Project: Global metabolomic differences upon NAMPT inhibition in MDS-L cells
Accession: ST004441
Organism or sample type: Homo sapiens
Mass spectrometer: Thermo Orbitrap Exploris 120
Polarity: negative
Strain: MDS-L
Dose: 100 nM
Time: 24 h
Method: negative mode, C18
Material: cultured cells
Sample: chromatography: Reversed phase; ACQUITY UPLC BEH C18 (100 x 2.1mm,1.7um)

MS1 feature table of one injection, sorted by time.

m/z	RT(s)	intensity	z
155.035	183	3.2e4	-
819.595	183	3.0e4	-
128.933	184	3.4e4	-
138.890	184	3.2e4	-
116.952	184	4.9e4	-
297.244	184	4.6e4	-
513.355	184	4.2e4	-
116.905	184	3.9e4	-
189.077	184	3.8e4	-
561.438	184	9.6e4	1
160.038	184	6.7e4	-
324.224	184	5.9e4	-
100.934	184	1.5e5	-
79.030	184	8.3e4	-
157.872	184	5.4e4	-
789.592	184	4.3e4	-
513.365	184	3.5e4	-
729.626	185	3.8e5	1
533.455	185	3.6e5	1
511.473	185	3.5e5	1
395.151	185	2.4e5	-
313.192	185	2.1e5	1
301.238	185	1.1e5	-
118.016	185	9.5e4	-
807.603	185	5.7e4	-
590.339	185	5.4e4	-
141.924	185	5.0e4	-
354.204	185	4.9e4	-
317.251	185	4.6e4	-
395.293	185	4.6e4	-
185.046	185	3.9e4	-
468.282	185	3.8e4	-
168.034	185	3.4e4	-
392.284	185	3.3e4	-
323.220	185	2.2e5	-
614.563	185	6.0e4	-
588.528	185	5.4e4	-
171.832	185	5.2e4	-
720.498	185	5.1e4	-
355.158	185	5.1e4	-
291.210	185	3.4e4	-
345.028	185	3.3e4	-
837.542	185	3.3e4	-
122.024	185	3.2e4	-
162.866	185	3.1e4	-
340.210	185	1.5e5	-
495.318	185	1.3e5	-
243.160	185	4.3e4	-
429.213	185	8.4e4	-
174.049	185	6.6e4	-
320.221	185	4.5e4	-
342.178	185	4.4e4	-
399.975	185	4.2e4	-
199.098	185	4.0e4	-
663.506	185	3.5e4	-
246.106	185	3.0e4	-
759.509	185	3.0e4	-
419.239	186	5.7e4	-
116.947	186	3.9e4	-
315.145	186	3.3e4	-
215.033	186	3.0e4	-
201.957	186	1.6e5	-
654.441	186	4.5e4	-
115.950	186	4.4e4	-
138.020	186	4.2e4	-
287.150	186	4.0e4	-
671.298	186	4.0e4	-
116.964	186	3.7e4	-
731.437	186	3.6e4	-
680.478	186	3.2e4	-
98.025	186	4.0e4	-
156.997	186	3.4e4	-
272.820	187	7.3e4	-
207.106	187	3.5e4	-
377.236	187	1.4e5	-
421.166	187	8.5e4	-
755.640	187	5.6e4	-
339.207	187	4.6e4	-
756.643	187	4.5e4	-
247.082	187	4.0e4	-
705.571	187	3.0e4	-
161.936	187	3.9e4	-
242.176	187	3.6e4	-
363.252	187	1.9e5	1
93.021	187	1.6e5	-
129.019	187	1.3e5	-
223.020	187	6.3e4	-
231.051	187	6.0e4	-
145.051	187	5.9e4	-
217.108	187	5.4e4	-
136.893	187	5.1e4	-
171.030	187	4.7e4	-
345.028	187	4.0e4	-
189.077	187	3.4e4	-
271.082	187	3.4e4	-
78.959	187	3.2e4	-
327.254	187	3.1e4	-
269.212	187	2.9e4	-
158.911	188	5.7e4	-
571.326	188	5.0e4	-
99.045	188	4.5e4	-
411.094	188	4.3e4	-
469.284	188	3.6e4	-
177.913	188	2.9e4	-
87.009	188	2.1e5	-
594.375	188	9.5e4	-
249.985	188	4.2e4	-
80.002	188	3.6e4	-
233.103	188	3.3e4	-
367.270	188	7.6e4	-
207.012	188	4.3e4	-
289.129	188	3.7e4	-
212.999	188	3.5e4	-
121.039	188	3.3e4	-
403.289	188	3.2e4	-
185.045	189	3.8e4	-
306.201	189	3.6e4	-
241.996	189	3.2e4	-
158.082	189	3.0e4	-
122.976	189	4.5e4	-
299.114	189	3.3e4	-
167.837	189	1.4e5	-
171.832	189	5.8e4	-
248.973	189	5.2e4	-
66.018	189	4.1e4	-
79.030	189	4.1e4	-
137.024	189	4.0e4	-
315.109	189	3.6e4	-
79.018	189	3.5e4	-
169.087	189	3.4e4	-
317.161	189	3.0e4	-
535.413	190	8.4e4	-
487.268	190	4.4e4	-
199.851	190	4.3e4	-
116.911	190	3.2e4	-
417.322	190	9.1e4	-
687.578	190	3.8e4	-
212.911	190	3.1e4	-
654.441	190	4.3e4	-
259.865	190	3.2e4	-
221.067	190	3.0e4	-
136.863	191	2.5e5	-
331.140	191	4.8e4	-
73.030	191	4.0e4	-
249.153	191	3.6e4	-
450.297	191	3.3e4	-
135.043	191	3.3e4	-
211.134	191	3.2e4	-
223.798	191	3.1e4	-
99.926	191	3.4e5	-
393.278	191	4.9e4	-
679.546	191	4.8e4	-
157.872	191	4.7e4	-
113.061	191	3.1e4	-
165.056	191	3.0e4	-
276.054	191	3.0e4	-
321.210	191	5.4e4	-
257.176	191	4.4e4	-
572.482	191	4.0e4	-
305.023	191	3.7e4	-
207.106	191	3.6e4	-
443.260	191	3.6e4	-
315.181	191	3.3e4	-
680.478	191	4.4e4	-
199.170	191	4.2e4	-
289.129	191	4.1e4	-
211.061	191	3.1e4	-
612.385	191	3.1e4	-
239.060	191	2.9e4	-
551.363	192	4.6e4	-
677.449	192	4.4e4	-
303.109	192	4.2e4	-
392.317	192	5.7e4	-
525.201	192	3.5e4	-
819.595	192	3.0e4	-
83.025	192	1.2e5	-
100.926	192	5.5e4	-
307.264	192	4.9e4	-
136.893	192	4.7e4	-
116.963	192	4.0e4	-
313.079	192	3.7e4	-
116.906	192	3.4e4	-
345.155	192	3.2e4	-
595.370	192	3.1e4	-
68.996	193	3.0e5	-
128.942	193	6.1e4	-
147.019	193	4.7e4	-
411.094	193	4.3e4	-
156.997	193	3.9e4	-
301.129	193	3.7e4	-
168.034	193	3.7e4	-
84.009	193	3.6e4	-
116.947	193	3.5e4	-
320.190	193	3.3e4	-
128.933	193	3.2e4	-
99.926	193	3.4e5	-
701.594	193	1.1e5	-
201.113	193	6.0e4	-
229.145	193	4.0e4	-
760.513	193	3.9e4	-
